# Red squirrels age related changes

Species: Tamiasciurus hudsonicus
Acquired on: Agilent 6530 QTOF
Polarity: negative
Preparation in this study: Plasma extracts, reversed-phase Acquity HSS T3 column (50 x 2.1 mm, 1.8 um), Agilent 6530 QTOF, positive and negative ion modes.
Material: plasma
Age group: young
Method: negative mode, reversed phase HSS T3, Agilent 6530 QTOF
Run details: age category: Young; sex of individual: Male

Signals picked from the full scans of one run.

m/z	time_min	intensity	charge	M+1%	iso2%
343.248	18.84	2.6e3	-	-	-
327.217	18.86	4.0e3	1	23	-
333.205	18.86	3.0e3	1	23	-
411.205	18.86	2.6e3	1	27	-
475.285	18.87	4.6e3	-	-	-
343.249	18.87	3.1e3	1	20	-
351.217	18.88	1.5e3	-	-	-
627.374	18.92	1.8e3	1	40	-
311.222	18.94	3.0e3	1	23	-
635.343	18.94	1.8e3	-	-	-
290.119	18.94	1.9e3	-	-	-
242.947	18.95	1.8e3	-	-	-
213.149	18.96	2.9e3	1	18	-
331.249	18.99	2.8e3	1	24	-
636.318	18.99	1.5e3	-	-	-
646.341	18.99	2.6e3	1	33	-
102.956	19.00	2.4e3	-	-	-
173.926	19.00	1.4e3	-	-	-
458.201	19.01	2.7e3	1	25	-
132.868	19.01	1.8e3	-	-	-
475.285	19.02	4.6e3	1	27	-
266.103	19.03	2.3e3	-	-	-
639.373	19.05	2.0e3	1	45	-
351.252	19.07	2.8e3	-	-	-
627.286	19.07	1.8e3	1	56	19
433.190	19.07	1.7e3	1	35	-
531.310	19.08	9.4e3	1	33	36
515.236	19.08	1.8e3	-	-	-
326.214	19.09	1.3e3	-	-	-
331.248	19.10	2.7e3	1	22	-
371.208	19.11	3.9e3	1	24	-
399.207	19.11	1.7e3	1	37	34
435.204	19.11	1.5e3	1	36	-
556.323	19.14	1.6e3	1	28	-
248.961	19.18	1.7e3	-	-	-
387.286	19.21	3.7e3	1	28	-
333.207	19.23	1.8e3	1	25	-
329.233	19.27	9.7e3	1	23	-
371.207	19.29	7.1e3	1	22	8
239.067	19.30	2.8e3	1	14	-
435.203	19.31	3.5e3	-	-	-
331.247	19.34	1.9e3	1	30	-
257.175	19.35	8.7e3	1	15	-
445.244	19.36	1.6e3	1	24	-
279.157	19.37	1.4e3	-	-	-
452.278	19.39	4.3e3	1	27	35
484.288	19.39	4.2e3	1	27	-
474.253	19.39	3.1e3	-	-	-
541.167	19.40	1.9e3	1	40	71
433.245	19.40	1.4e3	-	-	-
399.203	19.41	4.0e3	-	-	-
854.526	19.41	3.9e3	1	57	20
563.161	19.41	1.4e3	-	-	-
495.177	19.42	5.3e3	1	31	43
459.200	19.42	1.3e3	-	-	-
475.194	19.43	4.3e3	-	-	-
537.145	19.43	3.6e3	1	48	26
897.424	19.43	3.1e3	1	42	-
563.166	19.43	2.0e3	-	-	-
567.176	19.43	1.9e3	-	-	-
573.193	19.44	3.3e3	1	33	-
641.179	19.44	1.3e3	-	-	-
311.223	19.45	6.5e3	1	22	-
387.182	19.46	2.9e3	1	30	-
551.322	19.46	1.4e3	-	-	-
315.196	19.47	5.3e3	1	27	-
383.184	19.48	1.5e3	-	-	-
401.199	19.49	1.4e3	-	-	-
333.207	19.49	9.3e3	1	24	-
430.281	19.50	4.1e3	1	30	-
145.929	19.52	1.3e3	-	-	-
242.946	19.54	1.8e3	-	-	-
174.955	19.56	7.1e3	-	-	-
556.326	19.57	7.3e3	1	32	9
546.296	19.57	1.4e3	-	-	-
335.222	19.58	4.4e3	1	28	-
313.237	19.58	3.2e3	-	-	-
311.222	19.59	4.9e3	-	-	-
637.360	19.59	2.1e3	1	38	-
283.154	19.62	3.2e3	-	-	-
315.253	19.62	1.6e3	-	-	-
287.612	19.62	1.5e3	2	45	-
301.202	19.64	4.8e3	-	-	-
134.888	19.64	2.4e3	-	-	-
580.327	19.64	2.4e3	1	36	-
309.206	19.64	1.8e3	-	-	-
242.946	19.64	1.8e3	-	-	-
578.315	19.67	1.4e3	-	-	-
611.374	19.68	1.8e3	1	41	-
995.662	19.69	2.1e3	1	72	51
287.222	19.69	2.0e3	-	-	-
594.349	19.69	1.9e3	1	32	-
329.234	19.70	1.4e3	-	-	-
583.312	19.71	3.0e3	1	42	14
359.208	19.74	1.4e3	-	-	-
604.328	19.74	7.9e3	1	34	14
317.214	19.74	4.1e3	1	28	-
626.310	19.74	1.5e3	-	-	-
523.327	19.78	3.8e3	1	34	-
243.196	19.79	8.0e3	1	15	-
